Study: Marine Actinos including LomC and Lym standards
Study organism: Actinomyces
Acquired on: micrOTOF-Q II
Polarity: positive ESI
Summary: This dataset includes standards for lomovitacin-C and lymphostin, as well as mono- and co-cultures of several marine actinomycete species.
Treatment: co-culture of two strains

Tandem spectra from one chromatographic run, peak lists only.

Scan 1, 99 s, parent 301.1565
165.0892|100.0,163.0733|21.6,195.0959|13.4,211.0983|5.2,166.0953|4.3,185.0627|4.3

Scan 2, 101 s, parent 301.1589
165.0914|100.0,195.0884|16.4,166.0947|10.3,211.0877|8.8,163.0741|8.5,259.0796|7.7,138.0732|6.7,125.0713|6.1,142.0938|5.4,197.0952|5.1,111.0635|4.3,167.0684|4.3,169.0694|4.1,243.1089|4.1

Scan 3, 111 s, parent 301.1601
165.0906|100.0,163.0729|32.4,283.1105|17.5,195.1019|9.4,255.1109|8.7,185.0690|8.0,166.0933|7.4,211.0901|7.3,239.0899|5.6,123.0670|4.9,138.0783|4.7,284.1187|4.7,256.1255|4.5,164.0692|4.2,208.0837|4.0

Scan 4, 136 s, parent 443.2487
239.0809|100.0,245.1331|18.0,207.0946|16.5,277.0938|15.7,177.0916|13.2,240.0797|13.0,241.0903|12.7,222.1004|11.3,345.1427|10.4,225.1132|9.4,201.1462|8.3,259.0878|8.1,176.9881|7.5,209.0689|7.3,236.0703|7.3,217.1114|7.1,381.1998|6.9,173.1326|6.5,164.0702|6.1,243.0922|6.0,377.1464|6.0,120.0864|5.6,255.1685|5.6,373.1409|5.6,218.0812|5.4,305.0861|5.4,313.1629|5.4,283.1288|5.2,413.2079|5.2,441.2629|5.0

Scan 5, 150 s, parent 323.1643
179.0244|100.0,222.1008|79.6,161.0144|61.0,259.0873|48.9,229.0740|46.1,211.0646|43.6,143.0022|41.3,277.0941|28.1,247.0887|26.4,124.9925|24.6,209.0707|18.9,191.0636|13.1,241.0777|12.0,173.0465|10.5,159.0355|9.5,148.0638|8.6,163.0253|7.2,197.0382|6.9,224.1184|6.7,177.0481|6.3,141.0202|6.1,230.0807|5.6,223.1081|5.3,180.0261|4.9,278.0973|4.8,127.0071|4.5,212.0716|4.5,139.0632|4.5,145.0098|4.5,181.0309|4.3

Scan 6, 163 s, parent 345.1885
163.0743|100.0,177.0902|23.7,209.1167|10.1,239.1264|7.8,164.0749|6.1

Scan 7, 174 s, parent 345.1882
163.0741|100.0,177.0910|45.8,209.1168|10.1,164.0843|8.5,218.0567|8.5,285.1717|7.0,158.0417|4.9,178.0866|4.5,343.1745|4.5

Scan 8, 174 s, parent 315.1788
315.1780|100.0,163.0730|75.6,123.0439|65.5,177.0869|40.9,109.0280|30.4,179.0697|26.5,102.0883|17.5,165.0932|16.6,151.0779|13.4,209.1132|13.1,185.1173|11.9,147.1211|11.6,164.0795|10.3,282.0528|9.7,312.1347|9.3,135.0463|8.8,99.0452|8.6,137.1159|8.0,239.1231|8.0,107.0374|7.3,271.1633|7.3,137.0240|7.1,227.0946|6.9,201.1388|6.7,229.0925|6.0,136.0496|5.8,243.1079|5.6,108.0370|5.4,172.0615|5.4,180.0650|5.4,182.0771|5.4

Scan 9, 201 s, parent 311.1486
311.1482|100.0,177.0910|25.0,165.0860|20.8,309.1671|10.9,255.1038|9.6,163.0849|8.4,132.0880|7.8,209.1224|7.8,293.2202|7.8,283.1466|7.6,95.0923|7.3,179.0259|6.9,196.1628|6.9,207.1114|6.9,143.0685|6.1,211.1346|5.7,284.1714|5.5,125.0947|5.2

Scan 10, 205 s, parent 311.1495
311.1508|100.0,177.0863|37.5,165.0820|27.7,163.0768|25.1,91.0564|11.3,93.0722|10.8,239.1294|10.2,289.1353|8.0,309.1992|7.6,178.0885|7.1,298.0492|7.1,149.1037|6.5,151.0670|6.3,308.2015|5.6,295.1118|5.4

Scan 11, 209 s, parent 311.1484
311.1461|100.0,177.0901|11.0,163.0751|6.0,165.0848|5.0,209.1113|4.3,309.2175|2.6,239.1165|2.3,194.1035|2.1,107.0865|2.0,109.0445|1.6,195.1022|1.6,225.1088|1.6,119.0835|1.5,161.0299|1.4,178.1018|1.3,214.1222|1.2,309.1295|1.2

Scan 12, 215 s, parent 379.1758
379.1740|100.0,177.0900|13.5,293.1396|11.9,201.1266|9.4,163.0695|9.3,102.0919|7.2,329.1371|6.5,347.1374|5.1,345.2727|4.9,377.2218|4.7,267.0812|4.5,270.2486|4.4,343.2322|4.4,137.0940|4.1,319.2339|4.1,326.2205|4.0,123.1164|3.4,100.0405|3.3,209.1093|3.3,376.2345|3.3,359.1246|3.1,181.0812|2.9,207.1028|2.9,325.2482|2.7

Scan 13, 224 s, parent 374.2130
270.2444|100.0,271.1534|77.7,253.1460|51.5,99.0800|33.3,177.0821|25.7,201.1217|18.5,102.0941|14.1,310.2704|13.7,271.2428|10.9,254.1508|8.9,163.0714|8.7,109.0960|8.6,157.1109|7.7,293.1765|7.7,320.2265|7.7,95.0957|7.1,339.1846|7.1,239.0999|6.8,272.1737|6.6,207.0703|6.4,195.1076|5.9,281.1453|5.5,128.0954|4.8,154.0947|4.8,124.9899|4.6,136.0424|4.5,325.2744|4.5

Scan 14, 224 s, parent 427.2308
427.2328|100.0,311.1561|15.6,239.1296|12.9,209.1099|10.6,165.0853|8.5,327.1162|8.5,396.1289|8.3,277.1414|8.1,161.0155|8.0,124.9997|7.5,177.0924|7.3,225.1103|6.7,281.0687|6.7,290.1291|6.4,179.0239|6.2,140.0722|6.0,325.1360|6.0,195.1042|5.5,121.0755|5.4,254.1468|5.2,424.2284|5.2,269.1520|5.0,285.1594|4.7,297.1071|4.7,151.0705|4.6,163.0737|4.6,253.1511|4.4,295.1980|4.2,223.1232|4.1,279.1342|4.1

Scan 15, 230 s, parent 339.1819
177.0923|100.0,163.0756|48.5,207.1000|28.4,239.1272|18.5,209.1171|16.3,165.0928|14.7,296.1339|14.7,195.0966|12.9,267.1239|12.5,225.1022|11.5,283.1612|10.9,183.0568|10.5,201.0613|10.5,164.0704|10.1,105.0691|9.3,102.0951|9.1,254.1537|9.1,109.0611|8.9,206.0843|8.9,229.0652|7.4,337.2209|7.4,178.0858|7.2,135.0753|7.0,269.1377|7.0,111.1020|5.8,331.2080|5.8,181.0844|5.6,208.1001|5.6,179.0265|5.4,259.1119|5.4,273.2109|5.4,200.0834|5.2,257.0690|5.2,271.1532|5.2,319.1541|5.2,337.0887|5.2

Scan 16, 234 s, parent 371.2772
270.2441|100.0,253.1453|60.9,271.1557|50.4,185.1150|22.2,337.0591|19.4,339.1737|18.5,309.0759|16.0,99.0807|12.4,201.1215|9.9,254.1486|9.8,183.1086|8.9,272.1594|8.7,369.2840|8.7,177.0884|8.4,209.1433|8.3,280.0557|8.1,154.1169|7.4,310.0772|7.4,369.1549|7.3,147.0049|6.5,355.3041|6.2,266.1431|5.6,269.1221|5.6,236.1869|5.5,315.1340|5.2,338.0806|4.7,127.0746|4.6,202.1198|4.4,274.1262|4.4,135.1059|4.3,245.1512|4.3,109.0572|4.1,138.1071|4.1,153.0907|4.1,219.1339|4.1,273.1627|4.1

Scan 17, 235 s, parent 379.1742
379.1744|100.0,271.2486|11.6,293.1351|6.5,270.2438|5.5,102.0960|5.1,99.0769|2.3,227.2228|1.5,377.1831|1.4,272.2587|1.3,253.1397|1.3,177.0948|1.2,185.1116|1.2,201.1273|1.2,271.1514|1.1,140.0721|0.9,121.0971|0.9,294.1501|0.9,169.0717|0.9,295.0973|0.8,151.0777|0.7,112.0535|0.7,319.2322|0.7,235.1214|0.7,331.1339|0.7,298.1706|0.7,226.2490|0.7,163.0727|0.6,323.0887|0.6,359.2531|0.6

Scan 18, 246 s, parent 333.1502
177.0876|100.0,207.1029|50.8,270.2433|41.2,239.1253|30.3,293.1403|29.4,163.0740|25.3,209.1070|18.2,331.2094|17.1,179.0235|14.9,185.1204|12.3,259.0842|10.7,271.2497|10.0,327.1173|7.1,294.1478|6.7,210.1264|6.6,161.0208|6.3,178.0969|5.7,253.1380|5.4,142.9977|5.3,283.1542|5.2,123.0781|5.1,247.0625|5.1,277.2267|5.1,223.1151|4.8,226.2216|4.8,277.0994|4.7,255.0845|4.6,273.0871|4.6,317.1375|4.6,187.1064|4.5,246.1445|4.5,211.0716|4.3,330.2562|4.3

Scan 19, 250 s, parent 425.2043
395.1400|100.0,327.1150|84.2,179.0241|81.1,290.1303|77.7,297.1034|59.3,161.0141|51.6,143.0037|42.1,124.9934|34.0,309.1031|33.0,247.1007|31.9,413.1494|26.1,396.1428|23.4,279.0934|22.2,259.0894|20.8,345.1251|18.8,185.1190|16.9,241.0786|15.0,328.1197|14.6,315.1143|14.0,245.0734|12.5,298.1050|11.5,213.0963|11.0,99.0799|10.3,227.0612|9.5,229.0665|9.1,231.0570|8.0,414.1570|8.0,209.0511|7.6,310.1064|6.2,291.1323|6.1,223.0672|5.7,195.0360|5.6,197.0362|5.6,204.0932|4.9,207.0950|4.8,253.1463|4.7

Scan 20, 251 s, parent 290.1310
179.0250|100.0,161.0136|73.6,185.1190|67.6,124.9905|48.6,143.0054|41.6,99.0803|31.9,253.1476|21.7,211.0632|12.0,247.0821|10.2,180.0321|9.9,186.1235|9.9,144.0074|9.6,254.1495|9.6,241.0781|9.2,87.0409|7.6,245.0663|7.4,279.0897|7.0,197.0265|6.6,229.0886|6.2,161.1232|5.8,255.1498|5.8,249.1038|5.6,209.0538|5.4,259.0951|5.4,100.0861|4.7,109.0973|4.5,162.0183|4.3,251.0789|4.1

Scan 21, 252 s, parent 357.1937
253.1436|100.0,271.1573|78.2,99.0789|36.3,177.0937|23.4,339.1844|18.3,137.0657|16.2,272.1616|15.8,102.0936|13.7,185.1203|13.1,179.0275|11.4,255.1528|11.4,91.0544|10.2,97.0597|9.8,165.0979|9.1,254.1467|8.7,100.0822|8.5,142.9996|8.1,207.1093|8.1,354.1456|8.1,283.1721|7.5,201.1256|7.3,183.1030|6.8,257.1353|6.6,103.0983|6.4,87.0418|6.2,355.2705|6.2,125.0020|5.4,209.0957|5.4,222.2110|5.2,107.0689|5.0,119.1017|5.0,123.0793|5.0,215.1078|5.0,303.1551|5.0,117.0611|4.8,121.0646|4.8

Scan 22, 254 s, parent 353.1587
177.0917|100.0,207.0987|55.2,353.1555|54.1,253.1458|43.4,102.0902|41.0,201.1273|26.3,271.1558|18.1,100.0367|17.5,283.1495|15.6,178.0881|14.0,319.2297|13.7,107.0837|12.1,284.2594|11.2,223.1413|9.5,338.1728|6.8,351.2788|6.6,91.0585|6.3,275.1776|6.3,333.2152|6.2,157.0872|6.0,305.2262|5.8,208.0993|5.5,103.0911|5.2,138.1118|5.2,287.0458|5.0,184.1175|4.9,187.0984|4.9,109.1061|4.7,200.1277|4.7,293.1416|4.7,313.1910|4.7,332.1960|4.7,95.0779|4.6,154.0902|4.6,237.1115|4.6,320.2424|4.6

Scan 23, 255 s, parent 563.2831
293.1387|100.0,294.1414|21.9,295.1560|10.7,379.1791|10.7,380.1755|5.3,561.3644|5.2,177.0938|4.8,413.1454|4.7,250.1940|4.4,165.0951|4.1,381.3295|4.0

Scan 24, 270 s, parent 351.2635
177.0886|100.0,207.1003|42.7,253.1405|25.2,283.1513|21.0,102.0936|13.4,201.1261|11.6,319.2307|9.6,223.1340|9.0,178.0911|6.7,165.1066|4.9,208.0998|4.8,284.2603|4.4

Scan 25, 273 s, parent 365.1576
177.0869|100.0,207.1035|30.7,253.1473|20.2,283.1522|14.4,102.0925|12.8,223.1399|9.6,254.1478|9.2,178.0998|7.8,224.1308|7.6,319.2407|7.4,163.0733|7.3,363.2049|6.9,251.1802|6.7,311.1972|6.6,106.0806|6.2,171.1237|6.0,240.1061|5.9,96.0584|5.1,117.0622|4.8,122.1122|4.8,201.1206|4.6,309.2305|4.4

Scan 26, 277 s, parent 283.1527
177.0876|100.0,240.2333|19.3,241.1140|11.1,241.2290|11.1,150.0187|10.1,196.0703|9.5,121.1123|9.1,209.1254|9.1,178.0926|8.6,223.1399|7.2,207.0979|7.0,150.0787|5.3

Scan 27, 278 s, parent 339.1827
177.0899|100.0,253.1475|23.2,207.0979|21.7,178.0929|17.0,283.1513|16.5,103.0755|9.0,317.1712|8.0,191.1051|7.4,149.1022|7.1,215.1109|6.8,284.1561|6.5,97.0635|6.4,254.1332|5.9,337.2522|5.9,91.0620|5.8,208.1068|5.8,223.1279|5.8,105.0737|5.3,187.1212|4.3

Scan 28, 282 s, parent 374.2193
271.1574|100.0,253.1461|83.9,268.2650|55.1,272.1624|23.7,99.0806|19.8,339.1864|17.6,269.2756|10.2,254.1467|9.6,340.1791|8.9,161.0079|7.3,285.0105|7.3,141.0948|6.8,185.1225|6.6,255.2163|5.8,177.0897|5.6,163.0704|4.6,273.1643|4.6,318.1934|4.6,137.0884|4.5,178.0719|4.5,371.2111|4.5,355.2912|4.3,100.0841|4.1,147.1017|4.1,155.0958|4.1

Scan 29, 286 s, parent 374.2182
253.1437|100.0,268.2680|96.6,271.1549|86.3,339.1808|33.3,269.2711|28.6,272.1631|16.6,99.0836|15.6,318.2090|12.3,254.1537|10.6,259.1114|10.3,102.0892|9.7,340.1871|8.4,357.0894|6.7,161.0258|6.6,211.2045|6.5,178.1005|6.3,146.0949|5.9,273.1776|5.3,177.0984|5.1,255.1509|5.1,112.0365|4.9,143.0041|4.3,97.0638|4.2,327.2144|4.2,113.0600|4.0

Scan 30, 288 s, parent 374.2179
268.2648|100.0,271.1555|41.0,253.1433|40.2,269.2691|26.9,99.0799|14.3,254.1454|8.8,272.1542|6.1,179.0252|6.0,339.1826|5.8

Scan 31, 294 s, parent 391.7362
177.0915|100.0,207.1013|21.5,149.0184|13.0,332.6750|9.3,283.1584|8.5,178.0886|8.3,253.1460|7.2,183.1150|5.9,325.1272|5.9,389.2604|5.8,230.1346|5.4,325.2076|5.4,292.1629|5.2,102.0892|5.1,329.1939|5.1,298.2672|4.6,161.1442|4.2,228.0544|4.2,385.2329|4.1

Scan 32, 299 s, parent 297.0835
283.0312|100.0,267.0024|55.5,281.0497|37.4,265.0182|35.7,225.0416|28.4,284.0332|26.4,248.9908|17.6,268.0031|16.2,285.0297|12.9,268.9962|10.1,282.0581|8.8,227.0251|6.0,280.2650|6.0,266.0213|5.8,226.0512|5.3,207.0333|5.0,249.9913|4.9,250.9798|4.2

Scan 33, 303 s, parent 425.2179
253.1447|100.0,185.1198|31.8,109.0656|25.4,254.1460|16.6,127.0769|13.4,99.0798|11.9,339.1820|10.5,137.0583|4.2

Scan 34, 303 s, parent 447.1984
447.2004|100.0,253.1468|16.0,437.1898|15.1,419.1753|12.6,445.3131|8.1,254.1525|7.0,293.1417|5.8,361.1667|5.8,383.1499|3.9,362.1602|3.5,405.1722|3.5,438.1850|3.3,147.1174|3.1,384.1711|2.8,339.1761|2.8,401.1652|2.8,95.0854|2.6,431.3312|2.6,175.1400|2.6,185.1400|2.5,403.2123|2.5,127.0651|2.4,135.1199|2.4,269.2162|2.4,365.1417|2.3,430.2953|2.3,297.2487|2.2,395.3123|2.2,428.3362|2.2,149.1206|2.1,173.1374|2.1,444.3106|2.1,201.1557|2.0,353.2844|2.0,427.2985|2.0,213.1733|1.9

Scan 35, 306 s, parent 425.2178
253.1463|100.0,185.1197|41.0,109.0666|26.8,127.0766|22.7,254.1506|15.1,99.0814|11.1,339.1801|9.5,186.1212|6.1,321.1668|5.0

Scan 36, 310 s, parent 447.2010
447.2012|100.0,445.3162|30.4,253.1467|14.4,361.1631|4.6,254.1471|4.4,419.1818|2.9,339.1888|2.8,413.3055|2.7,437.1892|2.4,107.0824|2.2,161.1343|2.1,345.2388|1.9,353.2796|1.9,362.1702|1.8,395.2915|1.7,147.1208|1.7,131.0859|1.7,293.1437|1.4,173.1309|1.4,245.1590|1.4,109.0734|1.3

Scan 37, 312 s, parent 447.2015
447.1993|100.0,445.3149|71.7,253.1444|11.5,361.1674|8.6,293.1407|8.2

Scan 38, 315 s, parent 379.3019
102.0911|100.0,201.1258|77.1,100.0386|39.1,319.2346|25.5,138.0928|17.6,154.0858|16.4,165.1039|15.3,137.1099|13.9,340.3183|11.5,119.1207|10.5,171.0098|9.7,320.2389|7.7,140.0697|7.5,341.3315|7.5,91.0528|7.3,112.0411|6.7,202.1367|6.3,109.1041|6.1,96.0928|6.0,213.1696|5.9,168.0992|5.7,360.2217|5.0,273.2613|4.7,159.0181|4.5,211.0965|4.5,185.0308|4.4,95.0857|4.3,359.2316|4.2,253.1505|4.1

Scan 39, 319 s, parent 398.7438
296.2982|100.0,297.2961|22.6,396.2956|12.4,154.0819|7.2,177.0904|6.9,239.1571|6.6,253.1467|6.6,133.1026|5.8,109.1008|5.5,159.1064|5.5,280.1631|5.2,119.0835|5.1,365.2858|4.8,271.2210|4.5,231.1277|4.4,298.7025|4.4,320.2208|4.4,160.0888|4.3,212.0434|4.3,199.0751|4.2,267.2327|4.1

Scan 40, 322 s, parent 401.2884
401.2878|100.0,296.2980|39.3,297.2961|5.8,95.0896|4.7,383.3181|4.3,271.2079|3.5,147.1206|3.3,365.3239|3.1,395.2117|2.8,359.2848|2.6,171.1201|2.5,298.2782|2.5,239.1713|2.4,366.3202|2.4,384.3235|2.4,231.1569|2.3,283.2467|2.3,159.1168|2.3,254.2031|2.3,121.1019|2.2,93.0656|2.1,399.2767|2.0,229.0508|1.9,241.1862|1.9,341.2228|1.9,381.3273|1.9,384.6851|1.9,98.9899|1.8,255.1335|1.8,315.1632|1.8,163.0819|1.7,251.1882|1.7,317.2229|1.7,131.0908|1.7,160.1048|1.7,221.0914|1.7
